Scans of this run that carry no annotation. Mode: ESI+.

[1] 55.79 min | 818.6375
<pre>
184.004, 0.337
633.594, 0.078
676.622, 0.030
677.615, 1.000
678.353, 0.040
758.621, 0.109
759.593, 0.079
760.646, 0.508
774.569, 0.032
775.656, 0.030
800.648, 0.173
</pre>

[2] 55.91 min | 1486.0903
<pre>
577.600, 0.286
627.745, 0.471
676.536, 0.097
718.733, 0.188
735.707, 0.136
736.693, 0.116
750.487, 0.184
751.310, 0.113
768.793, 1.000
810.663, 0.426
858.559, 0.270
859.643, 0.296
994.773, 0.196
1019.993, 0.095
</pre>

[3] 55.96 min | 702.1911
<pre>
184.073, 0.056
237.079, 1.000
238.080, 0.272
239.076, 0.349
311.098, 0.045
312.098, 0.021
</pre>

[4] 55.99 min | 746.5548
<pre>
184.006, 0.762
184.995, 0.097
186.029, 0.046
386.228, 0.029
577.629, 0.056
603.589, 0.088
604.665, 0.149
605.572, 1.000
622.546, 0.025
623.448, 0.029
648.625, 0.021
687.617, 0.028
703.502, 0.368
728.606, 0.055
</pre>

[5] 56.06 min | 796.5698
<pre>
184.019, 0.564
185.036, 0.077
186.053, 0.020
627.627, 0.110
653.614, 0.075
654.601, 0.133
655.634, 1.000
</pre>

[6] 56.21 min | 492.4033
<pre>
149.023, 0.288
184.994, 0.057
247.871, 0.052
252.268, 0.500
253.271, 1.000
254.275, 0.431
256.273, 0.054
429.259, 0.049
</pre>

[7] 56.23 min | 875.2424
<pre>
184.045, 0.276
292.295, 0.326
506.425, 0.120
665.983, 0.109
690.745, 0.116
691.586, 0.388
692.449, 0.199
787.466, 0.184
813.700, 0.180
815.371, 1.000
816.597, 0.740
817.751, 0.143
856.720, 0.337
857.743, 0.466
</pre>

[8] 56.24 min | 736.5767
<pre>
184.073, 1.000
185.077, 0.257
186.077, 0.111
736.574, 0.033
</pre>

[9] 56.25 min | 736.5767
<pre>
184.060, 1.000
185.041, 0.316
186.037, 0.121
</pre>

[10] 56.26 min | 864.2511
<pre>
184.043, 1.000
185.030, 0.184
262.070, 0.090
355.077, 0.371
371.174, 0.144
373.114, 0.073
429.184, 0.127
431.141, 0.099
445.184, 0.126
446.200, 0.085
447.186, 0.097
782.725, 0.078
815.255, 0.321
846.645, 0.073
</pre>

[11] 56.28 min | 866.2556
<pre>
104.107, 0.031
125.000, 0.034
184.073, 1.000
185.077, 0.152
186.077, 0.095
262.050, 0.178
263.051, 0.052
283.264, 0.033
</pre>

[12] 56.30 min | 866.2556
<pre>
183.940, 0.450
262.044, 0.337
354.993, 0.617
356.089, 0.262
357.112, 0.392
447.087, 0.253
505.193, 0.244
681.644, 0.227
806.691, 0.496
816.541, 0.266
817.264, 1.000
831.398, 0.346
847.820, 0.235
848.665, 0.335
</pre>

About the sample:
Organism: Mus musculus
Instrument: LTQ Orbitrap Velos Pro
Sample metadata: method: lipidomics LC-MS/MS positive mode, LTQ Orbitrap Velos Pro; material: lung; time: 7 days
Title: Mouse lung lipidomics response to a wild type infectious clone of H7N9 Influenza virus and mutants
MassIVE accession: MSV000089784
